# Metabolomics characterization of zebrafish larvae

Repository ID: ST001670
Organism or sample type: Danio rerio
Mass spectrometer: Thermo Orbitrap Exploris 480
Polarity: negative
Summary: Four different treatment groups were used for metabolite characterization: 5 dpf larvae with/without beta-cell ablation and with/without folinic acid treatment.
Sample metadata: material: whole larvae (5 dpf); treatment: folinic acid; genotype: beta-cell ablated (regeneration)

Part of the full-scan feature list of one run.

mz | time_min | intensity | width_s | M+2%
609.152 | 7.15 | 9.6e4 | 3 | -
358.114 | 7.15 | 8.1e4 | 9 | -
499.052 | 7.17 | 2.4e5 | 4 | -
105.038 | 7.17 | 1.8e5 | 4 | -
793.154 | 7.17 | 1.2e5 | 4 | -
217.035 | 7.17 | 9.6e4 | 14 | -
166.018 | 7.17 | 9.1e4 | 4 | -
666.086 | 7.17 | 9.0e4 | 13 | -
416.199 | 7.17 | 6.9e4 | 5 | -
299.056 | 7.18 | 6.7e5 | 3 | -
395.572 | 7.18 | 6.4e5 | 4 | -
271.004 | 7.18 | 5.3e5 | 6 | -
328.071 | 7.18 | 5.3e5 | 5 | -
231.062 | 7.18 | 4.9e5 | 4 | -
121.082 | 7.18 | 4.6e5 | 5 | -
360.130 | 7.18 | 2.8e5 | 5 | -
794.158 | 7.18 | 2.6e5 | 4 | -
180.058 | 7.18 | 2.5e5 | 4 | -
349.089 | 7.18 | 2.3e5 | 3 | -
187.025 | 7.18 | 2.1e5 | 13 | -
382.550 | 7.18 | 1.7e5 | 3 | -
395.071 | 7.18 | 1.7e5 | 4 | -
79.957 | 7.18 | 1.2e5 | 5 | -
562.215 | 7.18 | 1.1e5 | 3 | -
206.010 | 7.18 | 1.0e5 | 5 | -
428.120 | 7.18 | 9.8e4 | 3 | -
332.074 | 7.18 | 8.3e4 | 7 | -
156.030 | 7.19 | 6.3e5 | 4 | -
88.040 | 7.19 | 4.9e5 | 4 | -
181.058 | 7.19 | 3.7e5 | 5 | -
175.038 | 7.19 | 3.2e5 | 5 | -
257.078 | 7.19 | 1.6e5 | 3 | -
376.119 | 7.19 | 1.5e5 | 6 | -
273.966 | 7.19 | 1.2e5 | 4 | -
112.040 | 7.19 | 1.1e5 | 4 | -
146.082 | 7.19 | 1.1e5 | 7 | -
350.053 | 7.19 | 1.0e5 | 5 | -
133.033 | 7.19 | 8.8e4 | 5 | -
565.121 | 7.19 | 8.1e4 | 5 | -
179.051 | 7.19 | 6.4e4 | 3 | -
